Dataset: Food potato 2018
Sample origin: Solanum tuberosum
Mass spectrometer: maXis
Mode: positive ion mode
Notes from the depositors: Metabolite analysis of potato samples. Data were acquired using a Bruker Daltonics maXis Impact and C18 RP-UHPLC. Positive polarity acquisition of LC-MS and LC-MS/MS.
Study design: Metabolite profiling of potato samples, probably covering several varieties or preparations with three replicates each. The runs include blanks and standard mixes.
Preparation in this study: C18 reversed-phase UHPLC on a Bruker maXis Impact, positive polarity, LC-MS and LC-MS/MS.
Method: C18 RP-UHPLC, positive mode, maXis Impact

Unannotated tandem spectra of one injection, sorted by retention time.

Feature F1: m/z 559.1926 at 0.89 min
144.080 2; 146.059 12; 159.091 4; 188.070 100; 189.073 13; 205.097 29; 206.100 4

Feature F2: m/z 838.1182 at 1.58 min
144.080 13; 217.097 24; 218.100 3; 622.029 100; 623.031 13

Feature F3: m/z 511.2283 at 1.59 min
144.080 100; 145.083 13; 167.035 3; 217.096 68; 218.099 12; 363.162 2

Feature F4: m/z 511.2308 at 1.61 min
144.080 100; 145.083 9; 199.110 5; 216.115 6; 217.098 40; 218.099 12; 271.060 7

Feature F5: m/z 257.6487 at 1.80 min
115.053 4; 118.064 3; 142.064 23; 145.074 5; 170.059 100; 188.070 27

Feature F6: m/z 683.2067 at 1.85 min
139.037 12; 167.035 7; 177.051 6; 188.069 12; 219.065 5; 261.075 100; 262.079 15; 622.029 63; 623.030 10

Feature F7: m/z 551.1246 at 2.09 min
135.043 7; 145.027 8; 163.038 100; 164.042 12; 213.007 3; 231.017 5; 249.029 3; 255.020 4; 273.029 9; 374.075 3; 387.059 4; 393.051 5; 405.070 6; 411.061 16; 412.064 3; 429.071 17; 430.073 4; 447.083 2

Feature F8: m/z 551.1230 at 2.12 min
135.044 7; 145.030 7; 163.038 100; 164.041 14; 213.006 3; 231.017 4; 237.010 3; 249.033 3; 255.018 5; 273.026 7; 369.048 4; 374.074 3; 387.062 4; 393.049 7; 405.072 5; 411.063 15; 412.057 3; 429.071 15

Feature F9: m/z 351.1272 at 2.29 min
83.049 2; 117.033 3; 135.042 16; 141.015 2; 145.028 21; 163.038 100

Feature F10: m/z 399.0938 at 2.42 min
84.960 13; 97.027 10; 121.028 24; 167.035 14; 177.008 7; 182.019 7; 201.004 13; 221.080 12; 231.018 7; 238.107 33; 254.045 21; 271.058 26; 327.016 43; 335.045 6; 345.029 100; 346.030 13; 363.038 81; 364.042 8

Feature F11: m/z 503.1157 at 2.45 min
122.031 3; 142.088 4; 147.044 3; 163.037 4; 177.054 9; 219.027 3; 271.059 3; 303.075 3; 309.035 6; 341.063 91; 342.068 21; 503.116 100

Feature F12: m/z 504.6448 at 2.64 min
122.026 7; 129.102 4; 143.118 2; 147.043 18; 163.038 17; 171.112 3; 271.060 100; 272.063 17; 273.059 2; 309.099 5; 433.111 5

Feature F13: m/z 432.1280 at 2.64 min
107.049 9; 119.052 6; 124.038 30; 129.101 10; 139.039 40; 147.042 100; 148.046 6; 149.056 11; 191.069 11; 268.119 21; 271.061 16; 275.091 6; 291.089 5

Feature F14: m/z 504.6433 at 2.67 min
122.025 4; 147.044 16; 148.050 2; 271.060 100; 272.063 17; 273.063 2; 433.107 3

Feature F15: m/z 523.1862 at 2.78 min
121.030 16; 129.102 7; 130.049 4; 130.085 9; 147.044 26; 147.109 8; 163.038 12; 220.094 13; 271.059 5; 283.059 100; 284.063 19; 291.171 12; 355.186 7; 429.090 5

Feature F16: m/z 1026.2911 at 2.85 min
111.043 8; 121.028 87; 147.043 100; 148.046 8; 169.048 11; 213.089 7; 258.043 31; 265.072 9; 271.060 7; 275.091 9; 283.081 27; 284.082 11; 289.070 21; 293.102 98; 294.104 18; 413.123 50; 414.124 20; 420.097 12

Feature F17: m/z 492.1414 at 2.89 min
83.050 2; 111.043 3; 119.049 2; 147.043 100; 148.047 9; 165.052 2; 169.049 3; 207.064 2; 213.091 3; 293.102 31; 294.103 5; 409.081 3

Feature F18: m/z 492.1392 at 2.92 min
111.044 3; 119.049 3; 147.043 100; 148.047 10; 165.055 2; 213.090 2; 293.101 27; 294.104 4; 409.081 3

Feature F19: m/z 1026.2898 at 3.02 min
111.043 6; 121.028 65; 147.044 100; 148.047 11; 169.049 6; 177.055 7; 258.044 23; 271.060 7; 275.091 19; 283.083 9; 289.069 17; 293.102 96; 294.103 12; 323.112 19; 413.123 39; 414.129 11; 420.099 7; 525.161 17

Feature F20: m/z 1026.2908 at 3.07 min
111.043 8; 121.028 70; 147.043 100; 148.046 9; 169.049 8; 213.091 7; 258.042 46; 259.049 9; 265.071 6; 271.059 7; 275.090 28; 283.083 15; 289.071 14; 293.101 96; 294.105 13; 413.123 48; 414.124 16; 420.096 24

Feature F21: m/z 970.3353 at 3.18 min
147.043 14; 228.101 4; 293.101 23; 294.105 4; 311.091 3; 336.122 13; 337.123 4; 354.133 100; 355.137 20; 356.140 3; 498.177 9; 499.178 2; 516.187 26; 517.189 8; 678.238 2; 808.281 6; 809.285 3; 970.335 24

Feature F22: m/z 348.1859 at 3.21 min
112.111 6; 123.043 100; 124.047 8; 129.139 5; 137.059 3; 165.054 14; 202.107 2; 222.112 82; 223.114 11; 293.185 29; 294.189 4

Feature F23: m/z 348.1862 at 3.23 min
112.111 7; 123.044 100; 124.047 7; 129.139 4; 137.059 4; 165.054 10; 202.104 2; 222.112 73; 223.114 8; 224.114 2; 293.186 24; 294.190 3

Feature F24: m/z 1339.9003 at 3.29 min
271.060 100; 272.063 16; 293.102 2; 433.113 39; 434.116 9; 725.208 56; 726.211 20; 727.212 6; 887.261 76; 888.264 34; 889.268 10; 890.271 3

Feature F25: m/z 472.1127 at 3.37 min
85.027 10; 97.028 12; 121.031 9; 147.044 100; 148.045 12; 167.001 9; 203.020 10; 254.043 10; 257.034 9; 271.058 19; 301.069 15; 321.064 10; 323.043 12; 327.019 21; 345.027 48; 346.030 9; 363.037 61; 364.033 9

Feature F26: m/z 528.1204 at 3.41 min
86.093 5; 129.098 5; 147.043 47; 203.023 8; 257.034 4; 271.059 100; 272.064 22; 281.035 5; 295.048 17; 321.064 6; 331.051 5; 349.060 6; 391.085 7; 471.065 4

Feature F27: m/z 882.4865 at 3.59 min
147.044 3; 271.060 68; 272.064 6; 433.113 12; 725.210 10; 726.202 2; 882.485 100

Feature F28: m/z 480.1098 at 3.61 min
121.028 100; 122.033 9; 147.042 52; 167.004 8; 185.011 11; 201.005 14; 203.021 11; 219.017 25; 237.028 19; 239.024 9; 257.033 17; 317.034 14; 321.030 12; 331.047 14; 335.044 16; 349.061 11; 367.068 17; 403.054 18

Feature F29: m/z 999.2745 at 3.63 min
147.043 27; 148.047 2; 271.060 12; 293.101 33; 294.104 5; 337.071 3; 355.081 3; 365.066 3; 383.076 100; 384.080 22; 385.084 3; 545.130 19; 546.132 6

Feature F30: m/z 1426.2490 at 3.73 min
110.071 10; 324.130 9; 349.162 12; 377.156 42; 378.161 7; 420.199 7; 448.195 24; 449.198 5; 563.221 100; 564.224 26; 565.231 5; 773.358 5; 1069.689 5; 1069.939 8; 1070.192 7; 1070.440 7; 1420.573 6; 1426.249 83

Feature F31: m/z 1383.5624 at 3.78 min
221.104 15; 249.097 36; 250.100 5; 320.134 23; 321.142 4; 435.162 100; 435.222 5; 436.165 22; 532.212 4; 645.302 5; 1037.667 5; 1037.920 6; 1038.419 4; 1358.223 4; 1358.554 4; 1377.223 5; 1377.888 4; 1383.560 71

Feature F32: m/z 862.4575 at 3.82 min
120.080 5; 147.044 9; 159.089 3; 183.148 3; 293.104 5; 859.344 3; 860.457 2; 862.458 100

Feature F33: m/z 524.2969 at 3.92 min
85.028 9; 97.028 4; 120.084 3; 127.038 3; 129.055 5; 129.101 3; 145.049 4; 147.064 4; 383.338 6; 396.323 4; 398.341 100; 399.345 27; 400.348 5; 401.341 3; 453.744 3; 454.237 4

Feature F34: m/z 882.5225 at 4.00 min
85.029 3; 125.095 5; 129.054 8; 147.063 5; 269.189 2; 271.059 12; 393.277 9; 395.291 3; 411.289 15; 412.292 3; 413.304 3; 429.300 3; 719.404 2; 768.889 2; 865.461 27; 866.468 12; 867.467 3; 882.521 100

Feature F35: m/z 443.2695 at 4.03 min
85.028 6; 129.054 4; 398.342 100; 399.345 32; 400.348 5

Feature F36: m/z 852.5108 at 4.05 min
850.495 17; 852.512 100

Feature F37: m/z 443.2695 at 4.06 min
85.027 4; 129.053 4; 147.063 3; 398.342 100; 399.344 38; 400.352 4

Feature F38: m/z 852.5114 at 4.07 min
850.496 3; 852.512 100

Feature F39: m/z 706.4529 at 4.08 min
704.438 1; 706.452 100

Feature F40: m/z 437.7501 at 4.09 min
71.049 3; 85.028 7; 98.095 4; 111.044 3; 129.053 8; 147.062 4; 398.342 100; 399.345 31; 400.349 4; 437.750 5

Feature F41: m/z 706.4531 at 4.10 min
704.432 1; 706.452 100

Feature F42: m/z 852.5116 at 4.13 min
850.494 3; 852.511 100

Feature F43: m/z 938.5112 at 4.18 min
189.076 1; 380.332 1; 894.523 4; 895.524 2; 896.534 1; 936.498 4; 938.511 100

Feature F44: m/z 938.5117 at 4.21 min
189.074 1; 380.331 1; 398.342 1; 894.523 6; 895.525 3; 896.526 1; 938.511 100

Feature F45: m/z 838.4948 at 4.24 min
838.495 100

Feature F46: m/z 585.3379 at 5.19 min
95.084 4; 99.043 6; 123.116 34; 129.103 4; 159.064 10; 176.091 5; 202.106 22; 216.123 100; 217.127 17; 218.125 6; 242.136 5; 298.200 5; 324.217 21; 331.178 4; 371.216 55; 372.223 11; 373.217 4; 585.339 50

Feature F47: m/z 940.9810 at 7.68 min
133.048 8; 144.063 8; 162.075 39; 168.067 6; 204.083 7; 261.038 10; 294.114 6; 324.132 32; 362.981 6; 486.179 24; 598.138 8; 618.216 6; 664.625 100; 665.628 49; 666.629 7; 760.189 13; 922.246 11; 923.251 7

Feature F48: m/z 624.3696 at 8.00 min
393.969 2; 475.994 2; 477.989 4; 540.005 10; 558.016 3; 622.029 100

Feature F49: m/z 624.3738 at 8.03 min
393.970 2; 455.987 2; 475.994 2; 477.988 5; 540.005 12; 558.016 4; 622.029 100

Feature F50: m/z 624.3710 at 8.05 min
393.969 3; 455.987 2; 475.992 3; 477.989 5; 540.006 12; 558.016 4; 622.029 100

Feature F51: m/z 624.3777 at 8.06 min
393.971 2; 475.994 3; 477.987 5; 540.005 11; 558.016 4; 622.029 100

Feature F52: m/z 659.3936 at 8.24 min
138.055 100; 144.065 60; 186.074 63; 204.087 60; 583.250 91; 639.307 62

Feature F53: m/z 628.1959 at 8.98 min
223.062 48; 224.064 12; 225.042 17; 266.998 9; 281.052 14; 285.010 24; 286.009 11; 297.081 9; 299.063 38; 300.061 15; 301.056 8; 355.070 100; 356.070 46; 357.067 20; 359.029 19; 371.101 19; 372.104 9; 429.090 8

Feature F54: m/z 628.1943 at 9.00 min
149.044 9; 223.062 64; 224.063 10; 225.042 25; 266.998 10; 281.049 14; 285.009 40; 286.011 13; 299.061 54; 300.061 16; 355.069 100; 356.070 39; 357.068 20; 359.028 24; 360.030 9; 371.101 17; 372.102 8; 429.087 10

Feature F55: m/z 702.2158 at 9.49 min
73.047 9; 223.063 40; 224.063 13; 225.041 19; 281.050 13; 285.009 27; 297.083 14; 299.060 50; 300.062 20; 341.014 13; 355.071 100; 356.071 47; 357.066 20; 359.028 42; 360.027 15; 371.102 35; 429.086 19; 445.123 9

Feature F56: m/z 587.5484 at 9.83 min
558.022 2; 587.549 100

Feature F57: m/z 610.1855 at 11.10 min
149.044 23; 167.055 12; 221.083 24; 239.093 45; 240.095 10; 267.001 13; 281.050 13; 285.011 37; 287.008 12; 299.062 44; 344.976 13; 355.069 100; 356.069 34; 357.067 20; 400.987 8; 415.038 12; 416.033 9; 418.998 19

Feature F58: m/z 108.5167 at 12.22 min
57.936 100; 88.005 32; 93.955 17; 97.009 90; 99.948 44; 101.949 64; 106.014 28
